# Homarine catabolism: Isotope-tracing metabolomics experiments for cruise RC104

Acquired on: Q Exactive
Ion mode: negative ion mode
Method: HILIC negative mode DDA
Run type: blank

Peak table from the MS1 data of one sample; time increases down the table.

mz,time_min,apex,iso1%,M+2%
130.8964,10.65,3.6e4,-,-
186.0431,10.65,1.4e4,-,-
150.8856,10.65,1.3e4,-,-
63.9913,10.67,4.8e4,-,-
195.9348,10.67,2.2e4,-,-
96.9859,10.67,2.1e4,-,-
174.8278,10.67,2.0e4,-,-
93.0081,10.68,7.2e4,-,-
157.0509,10.68,6.8e4,-,-
175.0617,10.68,4.9e4,-,-
95.0238,10.68,4.5e4,-,-
121.0395,10.68,4.0e4,-,-
84.0078,10.70,6.1e4,-,-
116.9165,10.70,3.1e4,-,-
204.8247,10.70,2.4e4,-,-
100.0027,10.70,1.6e4,-,-
110.8977,10.72,3.5e4,-,-
112.9980,10.72,2.2e4,-,-
293.1757,10.72,1.6e4,-,-
61.1149,10.75,8.5e4,-,-
65.9972,10.75,6.1e4,-,-
125.0344,10.75,5.1e4,-,-
82.0285,10.75,5.1e4,-,-
86.0234,10.75,4.1e4,-,-
110.9332,10.75,4.1e4,-,-
172.0274,10.75,3.5e4,-,-
137.0345,10.75,3.3e4,-,-
104.0241,10.75,2.8e4,-,-
111.0551,10.75,2.7e4,-,-
69.0081,10.75,2.7e4,-,-
80.0241,10.75,2.4e4,-,-
156.0404,10.75,2.0e4,-,-
133.0314,10.77,1.2e4,-,-
117.0181,10.79,8.3e4,-,-
66.0085,10.79,4.2e4,-,-
172.9101,10.79,3.1e4,-,-
186.8500,10.79,2.8e4,-,-
96.0554,10.79,2.1e4,-,-
140.0454,10.79,1.7e4,-,-
61.0165,10.81,7.1e4,-,-
138.0186,10.81,1.5e4,-,-
208.8424,10.83,6.2e4,-,-
96.7223,10.83,1.8e4,-,-
250.8355,10.83,1.2e4,-,-
136.0505,10.85,7.7e4,-,-
157.0510,10.85,7.2e4,-,-
186.0777,10.85,6.3e4,-,-
171.0667,10.85,6.2e4,-,-
107.0238,10.85,5.5e4,-,-
159.0667,10.85,5.5e4,-,-
147.0666,10.85,4.9e4,-,-
108.0190,10.85,4.6e4,-,-
149.0458,10.85,4.1e4,-,-
144.0557,10.85,3.1e4,-,-
138.0661,10.85,3.0e4,-,-
168.8313,10.85,2.9e4,-,-
161.0458,10.85,2.8e4,-,-
133.0396,10.85,2.6e4,-,-
161.0823,10.85,2.3e4,-,-
146.0713,10.85,2.3e4,-,-
119.0239,10.85,2.2e4,-,-
173.0459,10.85,2.2e4,-,-
89.0132,10.85,2.2e4,-,-
165.0773,10.85,2.2e4,-,-
160.0507,10.85,2.1e4,-,-
150.0298,10.85,1.9e4,-,-
139.9411,10.85,1.7e4,-,-
65.0132,10.87,8.4e4,-,-
121.0508,10.87,6.4e4,-,-
61.0361,10.87,4.2e4,-,-
116.0026,10.87,3.7e4,-,-
171.9136,10.87,2.9e4,-,-
116.0341,10.87,2.4e4,-,-
215.8592,10.87,2.0e4,-,-
185.9272,10.87,1.9e4,-,-
205.8490,10.87,1.9e4,-,-
248.9731,10.87,1.7e4,-,-
207.0293,10.87,1.2e4,-,-
136.8620,10.89,7.1e4,-,-
100.9698,10.89,3.9e4,-,-
216.8557,10.89,3.6e4,-,-
171.8309,10.89,3.2e4,-,-
277.0927,10.89,2.0e4,-,-
61.0016,10.89,1.6e4,-,-
150.8868,10.89,1.3e4,-,-
197.9573,10.89,1.2e4,-,-
168.9244,10.89,1.2e4,-,-
212.8612,10.91,6.2e4,-,-
240.7892,10.91,3.6e4,-,-
284.7675,10.91,3.0e4,-,-
222.8230,10.91,2.5e4,-,-
114.9004,10.91,1.8e4,-,-
130.8604,10.91,1.4e4,-,-
191.8770,10.91,1.4e4,-,-
61.9780,10.91,1.4e4,-,-
96.9531,10.93,3.8e4,-,-
188.8471,10.93,3.7e4,-,-
282.7705,10.93,2.6e4,-,-
238.7921,10.93,2.0e4,-,-
174.8281,10.93,1.8e4,-,-
